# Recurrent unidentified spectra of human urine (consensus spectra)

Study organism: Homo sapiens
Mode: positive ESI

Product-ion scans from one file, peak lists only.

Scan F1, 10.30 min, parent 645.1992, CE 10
productMz = [173.9627, 212.2141, 308.8019, 325.0334, 326.1106, 377.9150, 404.8360, 425.7063, 479.4142, 645.1980]
RelativeIntensity = [3.6, 4.7, 3.8, 4.3, 5.0, 3.8, 3.5, 4.0, 3.8, 100.0]

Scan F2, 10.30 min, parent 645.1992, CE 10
productMz = [112.8430, 153.1021, 233.9867, 324.0567, 326.1108, 443.8188, 452.7569, 480.0721, 494.1429, 645.1985]
RelativeIntensity = [3.9, 3.9, 3.9, 4.2, 5.5, 3.9, 3.9, 4.4, 5.2, 100.0]

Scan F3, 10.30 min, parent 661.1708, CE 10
productMz = [326.1111, 358.0479, 573.1905, 578.8868, 580.4224, 580.6177, 617.1780, 637.2758, 643.1589, 661.1700]
RelativeIntensity = [5.9, 7.2, 2.8, 2.9, 2.9, 2.9, 8.0, 2.8, 7.4, 100.0]

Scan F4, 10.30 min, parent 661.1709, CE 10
productMz = [230.2084, 263.0031, 304.1295, 326.1111, 358.0481, 358.1989, 579.7315, 617.1785, 643.1580, 661.1705]
RelativeIntensity = [3.7, 3.7, 4.1, 4.4, 11.7, 3.6, 3.6, 13.0, 7.1, 100.0]

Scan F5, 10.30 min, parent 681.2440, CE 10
productMz = [178.2259, 330.1477, 384.1915, 560.2239, 681.2423]
RelativeIntensity = [5.0, 10.3, 6.2, 100.0, 9.3]

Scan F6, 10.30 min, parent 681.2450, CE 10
productMz = [62.0637, 178.2262, 274.1307, 330.1483, 537.3922, 560.2244, 681.2443]
RelativeIntensity = [4.5, 5.3, 4.3, 9.0, 4.1, 100.0, 9.5]

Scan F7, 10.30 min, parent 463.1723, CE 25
productMz = [182.0969, 269.1291, 463.1715]
RelativeIntensity = [100.0, 6.0, 4.5]

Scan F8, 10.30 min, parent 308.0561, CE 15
productMz = [135.0441, 248.0231, 264.0303, 264.0658, 266.0338, 282.0765, 282.0993, 284.0442, 290.1041, 308.0579]
RelativeIntensity = [8.2, 19.3, 6.0, 7.3, 100.0, 9.2, 16.3, 74.0, 4.7, 27.6]

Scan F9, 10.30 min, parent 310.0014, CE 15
productMz = [135.0442, 269.0101, 310.0013]
RelativeIntensity = [100.0, 6.1, 4.6]

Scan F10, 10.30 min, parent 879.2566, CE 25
productMz = [58.0652, 178.2246, 250.1805, 259.0763, 307.0429, 325.0541, 351.0332, 369.0435, 432.1076, 615.1446]
RelativeIntensity = [9.8, 7.7, 9.8, 6.8, 29.6, 14.4, 100.0, 45.2, 11.8, 25.7]

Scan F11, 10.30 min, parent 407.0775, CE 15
productMz = [231.0632, 250.0398, 268.0502, 278.0338, 296.0446, 306.0288, 324.0396, 342.0493, 366.0501, 384.0611]
RelativeIntensity = [13.6, 6.7, 6.5, 33.2, 25.8, 44.3, 100.0, 6.4, 16.7, 17.9]

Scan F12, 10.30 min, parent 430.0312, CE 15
productMz = [255.0074, 272.0111, 314.0201, 326.0193, 342.0158, 354.0149, 370.0105, 372.0259, 384.0275, 430.0318]
RelativeIntensity = [9.6, 11.2, 100.0, 23.8, 18.1, 16.1, 11.7, 13.8, 9.3, 38.0]
